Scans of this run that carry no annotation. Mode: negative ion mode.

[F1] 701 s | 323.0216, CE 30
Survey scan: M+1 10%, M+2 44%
Peak m/z, Abund
61.8839, 45
66.4316, 45
82.3541, 49
84.3259, 44
85.5653, 44
104.5860, 53
154.9463, 100
305.2128, 97
315.3114, 55

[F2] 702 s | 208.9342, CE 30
Peak m/z, Abund
51.0721, 14
61.0440, 12
63.9652, 16
66.0331, 18
66.9455, 14
76.9682, 70
94.9791, 25
96.9585, 31
99.8782, 15
163.0600, 21
181.0715, 32
191.0561, 100

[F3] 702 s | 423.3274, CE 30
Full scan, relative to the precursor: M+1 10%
Peak m/z, Abund
61.9869, 15
76.9866, 1
92.9357, 1
116.9986, 1
157.0277, 1
205.1595, 29
261.7045, 1
337.3649, 1
423.3276, 100

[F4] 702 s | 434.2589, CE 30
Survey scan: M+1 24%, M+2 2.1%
Peak m/z, Abund
106.9790, 1
434.2592, 100

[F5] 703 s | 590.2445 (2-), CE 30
Peak m/z, Abund
133.6516, 73
337.8027, 80
507.2154, 92
699.3025, 100
949.7165, 93

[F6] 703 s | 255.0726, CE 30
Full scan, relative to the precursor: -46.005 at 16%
Peak m/z, Abund
74.8869, 7
76.9048, 7
96.9583, 9
135.0071, 7
181.0710, 11
190.8777, 10
219.8456, 100

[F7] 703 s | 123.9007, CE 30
Peak m/z, Abund
66.0333, 13
78.0333, 3
82.0283, 5
94.0284, 100
95.0123, 13
96.0439, 19
106.0284, 4
123.9008, 68

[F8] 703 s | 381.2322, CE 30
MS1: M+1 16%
Peak m/z, Abund
94.9791, 5
172.0679, 1
190.8613, 1
207.1119, 1
261.7558, 1
381.2328, 100

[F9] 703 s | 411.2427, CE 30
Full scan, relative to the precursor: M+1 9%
Peak m/z, Abund
61.9868, 1
94.9795, 5
207.1627, 1
310.3818, 1
411.2433, 100

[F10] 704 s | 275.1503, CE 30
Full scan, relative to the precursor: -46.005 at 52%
Peak m/z, Abund
51.9617, 5
80.9637, 6
89.0231, 100
116.9273, 75
117.9278, 8
118.1444, 6
118.9253, 12
150.0667, 7
196.8950, 8
204.2509, 7

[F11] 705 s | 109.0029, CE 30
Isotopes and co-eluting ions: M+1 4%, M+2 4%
Peak m/z, Abund
64.0050, 4
65.9971, 16
66.0334, 29
82.0285, 3
99.9244, 26
109.0030, 100

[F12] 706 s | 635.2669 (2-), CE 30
Peak m/z, Abund
136.1774, 5
1165.5142, 35
1166.5183, 23
1167.5128, 5
1225.5353, 100
1226.5383, 56
1227.5287, 15

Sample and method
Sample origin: Mus musculus
Mass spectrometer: Thermo Q Exactive Orbitrap
Preparation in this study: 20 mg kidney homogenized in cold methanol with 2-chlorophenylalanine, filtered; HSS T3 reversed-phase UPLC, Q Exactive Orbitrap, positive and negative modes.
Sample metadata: material: kidney; strain: C57BL/6; method: negative mode; time: day 21 after surgery; treatment: sham surgery
Data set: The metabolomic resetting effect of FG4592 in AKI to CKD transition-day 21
